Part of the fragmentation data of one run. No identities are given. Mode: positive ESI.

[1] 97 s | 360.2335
over 60% | 163.0759 / 301.1410 / 360.2340
25 to 60% | 343.1549
5 to 25% | 58.0656 / 88.1140 / 91.0563 / 105.0343 / 119.0837 / 119.0912 / 163.1021 / 214.9523 / 240.2629 / 240.2712 / 240.9852 / 268.2943 / 283.2698 / 324.3676 / 325.2494 / 325.2750 / 343.0883 / 343.1241
up to 5% | 117.0682 / 156.9579 / 196.9439 / 289.0968 / 300.9632 / 342.2318

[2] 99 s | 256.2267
over 60% | 239.1378 / 256.2273
25 to 60% | 163.0756
5 to 25% | 59.0551 / 81.0712 / 105.0310 / 105.0363 / 113.9511 / 117.0886 / 127.0823 / 133.0858 / 154.9752 / 195.9568 / 214.1587
up to 5% | 59.0475 / 69.9595 / 88.0391 / 89.0565 / 89.0610 / 126.0901 / 127.0541 / 131.9599 / 155.0788 / 177.1088 / 196.0001 / 196.9587 / 209.1044 / 215.0345

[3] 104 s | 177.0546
over 60% | 98.9756 / 149.0217
25 to 60% | 119.0862
5 to 25% | 59.0521 / 59.0738 / 117.0736 / 119.0280 / 134.0987 / 159.0019 / 159.0287 / 159.0398 / 160.1203
up to 5% | 54.9868 / 132.0837

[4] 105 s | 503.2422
over 60% | 122.0710 / 382.2763
5 to 25% | 88.1140 / 105.0694 / 119.0481 / 119.0830 / 126.0376 / 225.1254 / 338.9742 / 359.2037 / 377.1852 / 382.2996 / 397.1627 / 486.3367
up to 5% | 59.0591 / 119.0935 / 301.1491 / 424.9081

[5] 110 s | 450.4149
over 60% | 88.1134 / 450.4092
5 to 25% | 59.0641 / 127.1102 / 149.0203 / 307.1131 / 327.1875 / 331.1682 / 397.3203 / 433.1390 / 433.2022 / 433.2201 / 433.3226
up to 5% | 89.0673 / 305.2473 / 307.1020 / 415.2521 / 433.1684 / 433.2433 / 433.2800

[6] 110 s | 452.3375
over 60% | 407.3285 / 407.3412 / 417.3236 / 417.3449
25 to 60% | 85.0310 / 149.0224 / 353.3163 / 381.3110 / 399.1835 / 407.2731 / 435.2330 / 435.3567
5 to 25% | 59.0641 / 133.0874 / 147.1169 / 155.0778 / 173.0426 / 195.1148 / 239.1458 / 261.1508 / 301.2815 / 369.1844 / 407.2993

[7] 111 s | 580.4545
over 60% | 302.3060
25 to 60% | 301.1400 / 302.1442
5 to 25% | 284.2939 / 522.3612 / 580.4517
up to 5% | 301.3464 / 457.1906 / 459.1934 / 518.2543 / 520.2537 / 522.3408

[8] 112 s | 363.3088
over 60% | 363.3046
25 to 60% | 195.1263 / 198.9738 / 251.0536
5 to 25% | 59.0622 / 89.0618 / 111.0479 / 133.0833 / 236.1415 / 236.9338 / 251.0379 / 278.2226 / 281.1817 / 281.1909 / 303.0566 / 322.2112 / 328.2921 / 346.2772
up to 5% | 133.1006 / 240.9087 / 242.9552 / 310.2296 / 345.2457 / 346.1879

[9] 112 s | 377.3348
over 60% | 256.9657 / 377.3322
5 to 25% | 59.0631 / 160.9940 / 217.0527 / 261.0416 / 341.3649
up to 5% | 98.9719 / 179.1032 / 195.1187 / 197.0461 / 214.9567 / 235.0594 / 257.9635 / 317.0170 / 335.1195 / 360.2648

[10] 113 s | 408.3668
over 60% | 149.0230 / 391.2849 / 408.3721
25 to 60% | 325.1644
5 to 25% | 130.1576 / 133.0778 / 150.0279 / 167.0399 / 195.1238 / 223.0702 / 251.0442 / 261.1458 / 279.1544 / 308.2982 / 363.2916 / 363.3123 / 366.9716 / 367.1853 / 373.3203 / 390.2940 / 391.3303
up to 5% | 57.0723 / 59.0631 / 84.0815 / 95.0867 / 167.0204 / 258.2526 / 331.1459

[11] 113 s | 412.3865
over 60% | 59.0633
5 to 25% | 395.3110

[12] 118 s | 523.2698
over 60% | 523.2772
5 to 25% | 59.0618 / 184.0758 / 340.3248 / 394.3385 / 463.1856
up to 5% | 104.1071 / 185.0791 / 313.3330 / 359.0034 / 359.1852 / 394.3692 / 461.1230 / 463.2379 / 465.2008 / 478.9604 / 504.3484 / 505.3400 / 505.3557 / 521.5826 / 521.7132

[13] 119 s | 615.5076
over 60% | 415.2538 / 416.2551
25 to 60% | 133.0853 / 598.4560
5 to 25% | 89.0606 / 134.0874 / 177.1107 / 221.1357 / 533.3328
up to 5% | 178.1157 / 327.2000 / 371.2307 / 372.2280

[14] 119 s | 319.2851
over 60% | 59.0650 / 89.0613 / 214.9511 / 235.1140 / 240.9850
25 to 60% | 123.1156 / 151.0950 / 200.9820 / 258.9498 / 258.9793 / 284.0504 / 301.2103 / 301.2790
5 to 25% | 91.0483 / 98.9724 / 115.0385 / 121.1067 / 123.0857 / 154.0250 / 169.1586 / 196.9496 / 210.1269 / 228.1597 / 236.0650 / 236.9441 / 277.1516 / 301.0486 / 301.2556

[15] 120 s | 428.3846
over 60% | 428.3811
5 to 25% | 59.0635 / 88.1118 / 293.1831 / 294.1807 / 309.2789 / 335.0784 / 411.3160
up to 5% | 81.0707 / 102.1310 / 119.0512 / 121.0644 / 146.0278 / 177.1222 / 184.0715 / 271.1470 / 293.2088 / 308.2468 / 339.3380 / 345.9951 / 368.0311 / 368.1996 / 375.2483 / 383.3033 / 393.3072 / 393.3352 / 411.2572 / 411.3003

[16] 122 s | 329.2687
over 60% | 98.9845 / 329.2651
25 to 60% | 174.9960 / 176.9892 / 252.9987 / 311.2547 / 312.2101
5 to 25% | 69.0684 / 95.0894 / 121.0974 / 149.1296 / 168.0745 / 183.0699 / 186.1112 / 200.1660 / 219.2113 / 227.1316 / 228.1389 / 237.2184 / 237.2315 / 245.1608 / 251.0016 / 268.9859 / 269.2012 / 311.2259 / 311.2719 / 311.3073 / 312.3074

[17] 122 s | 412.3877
over 60% | 412.3902
25 to 60% | 59.0635
5 to 25% | 228.2028 / 377.3085 / 394.2642
up to 5% | 60.0653 / 87.0477 / 88.1165 / 100.1067 / 100.1152 / 134.0647 / 175.0482 / 183.1023 / 291.9625 / 311.1960 / 316.3266 / 324.3134 / 352.3196 / 395.2181 / 395.3780 / 395.3977

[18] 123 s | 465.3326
over 60% | 465.3322
5 to 25% | 59.0625 / 283.1700 / 301.1414 / 405.2281 / 448.2296
up to 5% | 89.0602 / 133.0889 / 161.0964 / 162.1048 / 177.1075 / 186.9899 / 187.0008 / 257.0364 / 259.0106 / 322.1653 / 323.2188 / 323.2310 / 331.1462 / 343.0075 / 345.2114 / 360.9051 / 365.2255 / 392.1795 / 405.1566 / 405.3100 / 421.0272 / 448.2518

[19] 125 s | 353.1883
over 60% | 353.1837
5 to 25% | 83.0516 / 336.2939 / 336.3240
up to 5% | 55.0591 / 59.0640 / 74.0990 / 75.1005 / 81.0687 / 95.0869 / 96.0904 / 110.0993 / 124.1198 / 127.0826 / 138.1382 / 147.0789 / 147.1220 / 159.0175 / 173.1285 / 193.0404 / 202.9166 / 270.0994 / 270.1440 / 293.1328 / 308.2979 / 318.2954 / 319.3034 / 334.8798

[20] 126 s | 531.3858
over 60% | 119.0853
25 to 60% | 410.2954
5 to 25% | 122.0709 / 123.0727 / 133.0634 / 235.1501 / 243.0986 / 263.1268 / 307.1180 / 397.1998 / 411.1821
up to 5% | 115.0554 / 135.0795 / 237.1599 / 261.1100 / 279.1215 / 395.1863 / 409.2917

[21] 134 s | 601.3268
over 60% | 601.3278
5 to 25% | 71.0630
up to 5% | 119.0867 / 301.1385 / 415.2530 / 416.2640 / 437.2570

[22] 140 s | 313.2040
over 60% | 91.0553 / 149.0235
25 to 60% | 205.0847 / 295.1946
5 to 25% | 281.2507
up to 5% | 121.0281 / 212.1299 / 239.0648 / 295.2190

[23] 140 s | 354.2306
over 60% | 295.1933
5 to 25% | 88.1104 / 103.0788 / 152.0341 / 210.1406 / 252.1680 / 271.9409 / 296.1445 / 312.2897 / 336.1999 / 337.2384
up to 5% | 59.0665 / 74.0987 / 102.0950 / 103.0708 / 135.1201 / 140.0392 / 291.2597 / 295.2180 / 312.1937 / 336.0627

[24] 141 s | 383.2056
over 60% | 301.1397
5 to 25% | 119.0851 / 301.2105 / 322.9926 / 327.1470 / 365.3234
up to 5% | 81.0705 / 83.0489 / 104.9888 / 121.1093 / 133.1023 / 147.1118 / 247.2423 / 281.1811 / 282.1262

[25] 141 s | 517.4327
over 60% | 517.4316
25 to 60% | 59.0635
5 to 25% | 369.1752 / 437.2039 / 457.1491 / 457.2291 / 457.3347
up to 5% | 122.0734 / 435.1612

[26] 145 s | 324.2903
over 60% | 149.0222 / 279.1604
25 to 60% | 205.0849 / 324.2879
5 to 25% | 223.1083 / 279.0951 / 282.1892 / 307.2632
up to 5% | 112.0511 / 115.0732 / 121.0240 / 181.0567 / 262.0037 / 265.1176 / 265.1533 / 271.2558 / 282.1356 / 307.1901

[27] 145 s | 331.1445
over 60% | 220.1249 / 314.1438
25 to 60% | 91.0562 / 235.1445
5 to 25% | 59.0625 / 92.0570 / 98.9847 / 147.0811 / 149.0213 / 150.0251 / 176.9884 / 204.0916 / 205.0899 / 206.0925 / 223.1488 / 225.0631 / 234.1317 / 235.1620 / 236.1166 / 237.1584 / 240.0603 / 251.1428 / 296.2222 / 301.1703 / 314.2857
up to 5% | 119.0844 / 313.2582 / 313.2881

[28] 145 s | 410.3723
over 60% | 410.3750
5 to 25% | 59.0643 / 132.1431 / 133.0826 / 282.1747 / 357.2794 / 375.3117
up to 5% | 84.0776 / 86.1086 / 121.1029 / 132.1329 / 266.1655 / 309.2021

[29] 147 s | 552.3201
over 60% | 552.3185
5 to 25% | 88.1127 / 331.1364 / 476.2258 / 476.2447 / 494.2384
up to 5% | 59.0625 / 184.0698 / 235.1466 / 494.2016 / 517.3558 / 534.3293 / 534.4843 / 535.2775

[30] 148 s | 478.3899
over 60% | 88.1131
5 to 25% | 59.0615 / 167.9850 / 167.9947 / 177.1262 / 416.8514 / 418.1759 / 418.1987 / 418.2196 / 437.1914 / 437.3040 / 437.3269 / 443.3308 / 460.2426 / 461.2746 / 461.3500 / 461.3757
up to 5% | 102.1263 / 215.1360 / 229.2004 / 253.1201 / 351.2250 / 418.2516 / 419.1729 / 420.2688 / 443.2596 / 460.2017 / 460.3750

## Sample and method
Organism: Homo sapiens
Study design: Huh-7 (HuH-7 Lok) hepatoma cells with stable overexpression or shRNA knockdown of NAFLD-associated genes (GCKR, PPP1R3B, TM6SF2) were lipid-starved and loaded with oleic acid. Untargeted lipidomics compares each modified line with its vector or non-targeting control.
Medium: delipidated serum DMEM
Time: 24 h
Material: cultured hepatoma cells
Strain: HuH-7 Lok
Treatment: oleic acid 200 uM
Genotype: empty vector control
Method: positive mode QTOF lipidomics
Project: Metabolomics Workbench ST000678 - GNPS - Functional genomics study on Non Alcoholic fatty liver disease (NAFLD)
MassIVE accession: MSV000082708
